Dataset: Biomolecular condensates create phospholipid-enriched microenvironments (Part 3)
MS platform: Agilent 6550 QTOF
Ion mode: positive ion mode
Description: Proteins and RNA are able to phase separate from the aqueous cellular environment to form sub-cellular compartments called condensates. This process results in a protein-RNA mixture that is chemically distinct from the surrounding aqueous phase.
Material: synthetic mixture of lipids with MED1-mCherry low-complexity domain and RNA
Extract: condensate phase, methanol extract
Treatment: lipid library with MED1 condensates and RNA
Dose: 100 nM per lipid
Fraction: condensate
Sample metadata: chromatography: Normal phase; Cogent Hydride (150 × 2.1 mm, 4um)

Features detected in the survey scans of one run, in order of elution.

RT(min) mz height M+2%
18.29 636.942 2.2e3 -
18.29 451.230 1.7e3 -
18.31 355.150 2.1e4 -
18.31 753.078 3.4e3 -
18.31 65.018 3.3e3 -
18.31 358.226 3.0e3 -
18.31 365.256 2.7e3 -
18.31 343.293 2.5e3 -
18.32 218.937 2.2e4 -
18.32 244.934 9.5e3 -
18.32 369.168 9.0e3 -
18.32 227.128 2.8e3 -
18.32 181.123 2.5e3 -
18.32 487.305 1.8e3 -
18.34 331.188 1.4e4 -
18.34 81.031 1.2e4 -
18.34 469.078 3.0e3 -
18.34 355.256 2.6e3 -
18.34 462.362 2.5e3 -
18.36 349.191 1.1e4 -
18.36 261.145 4.0e3 -
18.36 305.208 3.5e3 -
18.36 398.164 2.8e3 -
18.36 373.268 2.5e3 -
18.36 290.146 2.4e3 -
18.36 254.148 2.0e3 -
18.37 360.046 1.4e4 -
18.37 198.985 3.7e3 -
18.37 711.408 3.7e3 -
18.37 219.936 3.0e3 -
18.37 229.146 2.9e3 -
18.37 365.264 2.8e3 -
18.37 365.241 2.7e3 -
18.37 314.270 2.1e3 -
18.37 106.996 2.0e3 -
18.37 280.246 1.9e3 -
18.39 231.061 1.6e4 -
18.39 297.240 9.8e3 -
18.39 121.051 9.2e3 -
18.39 237.144 8.3e3 -
18.39 339.066 6.2e3 -
18.39 148.998 3.0e3 -
18.39 421.333 2.7e3 -
18.39 554.992 2.3e3 -
18.39 341.308 2.2e3 -
18.39 355.323 2.1e3 -
18.41 687.132 6.2e3 -
18.41 335.128 5.7e3 -
18.41 709.114 5.4e3 -
18.41 281.137 5.0e3 -
18.41 229.143 3.6e3 -
18.41 289.250 3.6e3 -
18.41 328.257 2.9e3 -
18.41 331.262 2.8e3 -
18.41 183.139 2.3e3 -
18.41 261.183 1.9e3 -
18.42 285.206 1.3e4 -
18.42 321.240 4.9e3 -
18.42 716.493 4.4e3 -
18.42 217.105 3.7e3 -
18.42 344.224 2.6e3 -
18.42 336.078 2.5e3 -
18.42 273.109 2.4e3 -
18.42 266.181 2.4e3 -
18.42 155.071 2.4e3 -
18.42 317.942 2.2e3 -
18.42 252.162 1.7e3 -
18.44 291.157 2.2e4 -
18.44 291.230 5.8e3 -
18.44 393.297 3.7e3 -
18.44 217.082 3.5e3 -
18.44 298.243 2.4e3 -
18.44 243.164 2.1e3 -
18.45 316.161 2.0e4 -
18.45 199.173 5.2e3 -
18.45 346.171 3.3e3 -
18.45 141.065 2.6e3 -
18.45 300.223 2.5e3 -
18.45 285.132 2.5e3 -
18.45 111.091 2.1e3 -
18.47 300.166 1.8e4 -
18.47 365.094 1.3e4 -
18.47 289.141 1.0e4 -
18.47 307.300 7.6e3 -
18.47 226.189 3.1e3 -
18.47 354.238 2.8e3 -
18.47 220.934 2.6e3 -
18.47 371.195 2.3e3 -
18.49 299.224 7.6e3 -
18.49 273.219 4.6e3 -
18.49 201.112 3.4e3 -
18.49 181.085 3.0e3 -
18.49 363.287 2.3e3 -
18.49 319.151 2.0e3 -
18.49 353.301 2.0e3 -
18.49 162.100 2.0e3 -
18.50 680.422 5.6e3 -
18.50 319.224 3.3e3 -
18.50 289.175 3.1e3 -
18.50 411.359 2.5e3 -
18.50 451.230 2.2e3 -
18.52 363.178 1.3e4 -
18.52 923.013 3.3e3 -
18.52 339.038 3.1e3 -
18.54 323.218 3.9e3 -
18.54 250.186 2.6e3 -
18.54 365.251 2.5e3 -
18.54 382.886 2.2e3 -
18.54 401.301 2.2e3 -
18.55 365.193 3.7e3 -
18.55 292.919 3.3e3 -
18.55 270.212 2.9e3 -
18.55 349.233 2.6e3 -
18.55 239.090 2.6e3 -
18.55 487.303 2.5e3 -
18.55 212.175 2.5e3 -
18.55 253.245 2.1e3 -
18.57 223.095 9.4e3 -
18.57 278.903 8.4e3 -
18.57 299.221 8.2e3 -
18.57 328.254 3.2e3 -
18.57 318.915 2.9e3 -
18.57 275.198 2.4e3 -
18.57 443.339 2.0e3 -
18.57 430.189 1.9e3 -
18.59 679.418 1.2e4 -
18.59 305.246 4.3e3 -
18.59 195.137 3.6e3 -
18.59 227.129 3.1e3 -
18.59 323.257 3.1e3 -
18.59 115.086 2.8e3 -
18.59 289.214 2.6e3 -
18.59 231.096 2.5e3 -
18.59 270.143 2.3e3 -
18.59 354.285 2.2e3 -
18.60 251.126 5.7e3 -
18.60 296.211 5.5e3 -
18.60 385.303 3.9e3 -
18.60 331.260 2.6e3 -
18.60 115.040 2.2e3 -
18.60 469.078 2.2e3 -
18.62 255.194 5.2e3 -
18.62 391.210 3.4e3 -
18.62 298.206 2.2e3 -
18.62 775.060 2.1e3 -
18.62 306.262 2.0e3 -
18.62 183.139 1.9e3 -
18.64 695.098 1.5e4 -
18.64 269.209 1.2e4 -
18.64 176.139 9.7e3 -
18.64 302.147 7.8e3 -
18.64 322.914 6.3e3 -
18.64 289.249 4.5e3 -
18.64 239.200 4.3e3 -
18.64 194.118 4.3e3 -
18.64 263.163 3.9e3 -
18.64 203.143 3.1e3 -
18.64 175.111 2.8e3 -
18.64 303.228 2.7e3 -
18.65 419.241 6.6e3 -
18.65 208.134 2.7e3 -
18.65 366.097 2.7e3 -
18.65 285.131 2.7e3 -
18.65 357.238 2.5e3 -
18.65 353.082 2.3e3 -
18.65 179.069 2.2e3 -
18.65 361.045 2.1e3 -
18.67 277.144 1.8e4 -
18.67 251.162 5.0e3 -
18.67 341.272 4.0e3 -
18.67 264.196 3.8e3 -
18.67 299.256 3.8e3 -
18.67 109.101 3.4e3 -
18.67 278.265 3.4e3 -
18.67 340.082 2.7e3 -
18.67 387.282 2.3e3 -
18.69 279.201 1.4e4 -
18.69 318.177 5.0e3 -
18.69 259.198 4.4e3 -
18.69 327.079 4.0e3 -
18.69 287.197 3.8e3 -
18.69 197.080 3.6e3 -
18.69 207.136 3.5e3 -
18.69 292.194 3.3e3 -
18.69 123.081 2.9e3 -
18.69 365.255 2.7e3 -
18.69 215.164 2.6e3 -
18.69 373.268 2.6e3 -
18.69 199.133 2.5e3 -
18.69 295.261 2.2e3 -
18.69 268.162 2.1e3 -
18.69 261.183 2.0e3 -
18.70 674.119 5.1e3 -
18.70 345.201 4.0e3 -
18.70 275.165 4.0e3 -
18.70 204.121 3.6e3 -
18.70 213.112 3.4e3 -
18.70 341.241 3.3e3 -
18.70 211.132 3.2e3 -
18.70 401.209 2.5e3 -
18.70 217.120 2.5e3 -
18.72 357.273 4.2e3 -
18.72 399.318 2.9e3 -
18.72 345.237 2.9e3 -
18.72 301.251 2.2e3 -
18.74 209.079 1.1e4 -
18.74 715.489 8.6e3 -
18.74 292.160 5.0e3 -
18.74 289.106 4.0e3 -
18.74 349.163 3.5e3 -
18.74 256.192 3.3e3 -
18.74 210.156 3.0e3 -
18.74 181.123 2.9e3 -
18.74 309.279 2.8e3 -
18.74 321.274 2.6e3 -
18.74 324.270 2.3e3 -
18.74 241.106 2.2e3 -
18.75 195.101 6.3e3 -
18.75 339.225 5.2e3 -
18.75 462.362 3.6e3 -
18.75 259.166 3.6e3 -
18.75 400.253 3.5e3 -
18.75 271.199 3.3e3 -
18.75 243.195 3.3e3 -
18.75 264.243 2.9e3 -
18.75 127.076 2.7e3 -
18.75 111.090 2.6e3 -
18.75 319.262 2.5e3 -
18.75 300.221 2.4e3 -
18.75 257.075 2.1e3 -
18.75 182.079 1.8e3 -
18.75 308.224 1.7e3 -
18.77 317.172 2.2e4 -
18.77 335.181 1.1e4 -
18.77 88.075 5.6e3 -
18.77 338.342 5.2e3 -
18.77 273.178 3.9e3 -
18.77 229.180 3.5e3 -
18.77 203.142 3.4e3 -
18.77 321.204 3.3e3 -
18.77 267.230 3.1e3 -
18.77 107.089 2.8e3 -
18.77 233.190 2.5e3 -
18.77 377.210 2.1e3 -
18.79 321.315 5.5e3 -
18.79 263.199 5.1e3 -
18.79 281.248 3.2e3 -
18.79 308.187 2.5e3 -
18.79 256.234 2.2e3 -
18.80 235.132 6.5e3 -
18.80 304.900 5.3e3 -
18.80 183.101 4.7e3 -
18.80 228.232 3.9e3 -
18.80 275.236 3.6e3 -
18.80 232.156 3.3e3 -
18.80 207.174 3.2e3 -
18.80 102.055 3.0e3 -
18.80 115.039 2.4e3 -
18.80 162.098 1.9e3 -
18.82 119.087 8.2e3 -
18.82 122.096 7.8e3 -
18.82 372.256 6.4e3 -
18.82 241.179 4.9e3 -
18.82 275.257 4.0e3 -
18.82 275.168 3.6e3 -
18.82 349.306 3.5e3 -
18.82 415.243 3.3e3 -
18.82 292.276 3.0e3 -
18.82 123.082 3.0e3 -
18.82 657.360 2.6e3 -
18.82 210.082 2.0e3 -
18.84 313.194 6.2e3 -
18.84 287.234 4.3e3 -
18.84 341.274 4.3e3 -
18.84 131.081 3.1e3 -
18.84 298.243 2.6e3 -
18.85 303.268 3.7e3 -
18.85 129.102 3.6e3 -
18.85 261.221 3.4e3 -
18.87 265.106 5.0e3 -
18.87 165.091 4.7e3 -
18.87 245.188 3.5e3 -
18.87 428.284 3.4e3 -
18.87 363.251 3.1e3 -
18.88 249.145 4.9e3 -
18.88 289.247 4.6e3 -
18.88 210.193 3.3e3 -
18.90 217.104 3.8e3 -
18.90 167.106 3.4e3 -
18.92 137.060 5.5e3 -
18.92 238.143 4.4e3 -
18.93 674.463 4.9e3 -
18.93 211.095 4.7e3 -
18.93 185.156 4.1e3 -
18.95 411.286 6.0e3 -
18.95 282.279 5.3e3 -
18.97 317.057 8.2e3 -
18.97 665.150 4.9e3 -
18.97 371.318 4.2e3 -
18.98 381.239 9.2e3 -
18.98 303.198 8.0e3 -
19.00 340.214 5.1e3 -
19.02 280.162 6.2e3 -
19.02 236.172 6.2e3 -
19.02 267.195 5.7e3 -
19.02 285.241 4.4e3 -
19.05 285.172 7.3e3 -
19.07 169.087 6.4e3 -
19.07 171.138 6.0e3 -
19.08 368.096 7.2e3 -
19.10 165.055 6.4e3 -
19.12 309.041 1.1e4 -
19.12 198.159 7.6e3 -
19.12 143.117 5.9e3 -
19.12 163.075 5.7e3 -
19.13 227.200 8.9e3 -
19.13 296.209 6.8e3 -
19.13 239.126 6.6e3 -
19.15 219.174 6.9e3 -
19.17 267.158 1.0e4 -
19.17 141.113 6.9e3 -
19.17 332.954 5.7e3 -
19.21 342.227 7.2e3 -
19.23 227.159 7.7e3 -
19.23 269.174 7.2e3 -
19.27 291.260 8.6e3 -
19.27 257.176 6.6e3 -
19.28 328.112 2.0e4 -
19.28 345.116 1.9e4 -
19.32 379.182 1.2e4 -
19.32 177.088 8.3e3 -
19.33 291.193 7.5e3 -
19.35 327.209 1.2e4 -
19.35 407.073 9.6e3 -
19.35 291.266 9.0e3 -
19.35 189.087 8.7e3 -
19.35 205.086 8.6e3 -
19.38 241.216 8.1e3 -
19.43 323.185 8.8e3 -
19.43 341.198 7.5e3 -
19.45 202.144 1.1e4 -
19.45 277.251 9.2e3 -
19.46 412.281 1.0e4 -
19.56 332.103 1.3e4 -
19.56 342.226 7.4e3 -
19.60 328.212 9.9e3 -
19.60 215.128 9.3e3 -
19.60 121.051 7.6e3 -
19.63 189.087 8.5e3 -
19.63 341.198 7.4e3 -
19.68 249.184 9.6e3 -
19.71 227.159 8.2e3 -
19.76 291.195 6.8e3 -
19.78 165.054 8.6e3 -
19.84 420.332 8.0e3 -
19.89 327.999 6.5e3 -
19.91 169.086 8.6e3 -
19.91 239.127 6.7e3 -
19.94 241.216 8.2e3 -
19.94 255.232 6.7e3 -
19.96 138.091 1.6e4 -
20.01 313.195 8.6e3 -
20.04 285.170 6.9e3 -
20.07 163.039 7.1e3 -
20.18 247.094 8.1e3 -
20.32 249.184 8.9e3 -
20.34 261.109 8.6e3 -
20.41 249.221 1.2e4 -
20.61 165.054 9.1e3 -
20.70 265.253 1.1e4 -
20.77 381.238 9.3e3 -
20.79 328.213 9.7e3 -
20.80 385.091 1.3e4 -
20.92 249.185 9.3e3 -
21.07 236.171 8.6e3 -
21.09 328.213 9.1e3 -
21.10 132.065 1.9e4 -
21.18 327.207 9.9e3 -
21.23 267.159 8.7e3 -
21.33 461.358 1.3e4 -
21.35 352.154 3.8e4 -
21.37 327.210 1.1e4 -
21.53 171.135 9.3e3 -
21.73 314.983 1.1e4 -
21.75 346.009 3.3e4 -
21.78 215.127 1.0e4 -
21.91 367.171 1.7e4 -
21.93 379.182 1.4e4 -
22.04 328.212 1.2e4 -
22.09 327.205 1.0e4 -
22.49 163.037 1.0e4 -
22.62 215.127 1.1e4 -
22.71 163.038 1.1e4 -
22.80 141.090 1.1e4 -
22.89 249.219 1.1e4 -
22.95 327.204 1.2e4 -
22.97 427.280 1.4e4 -
23.00 332.953 1.4e4 -
23.05 371.249 3.7e4 -
23.05 284.204 3.0e4 -
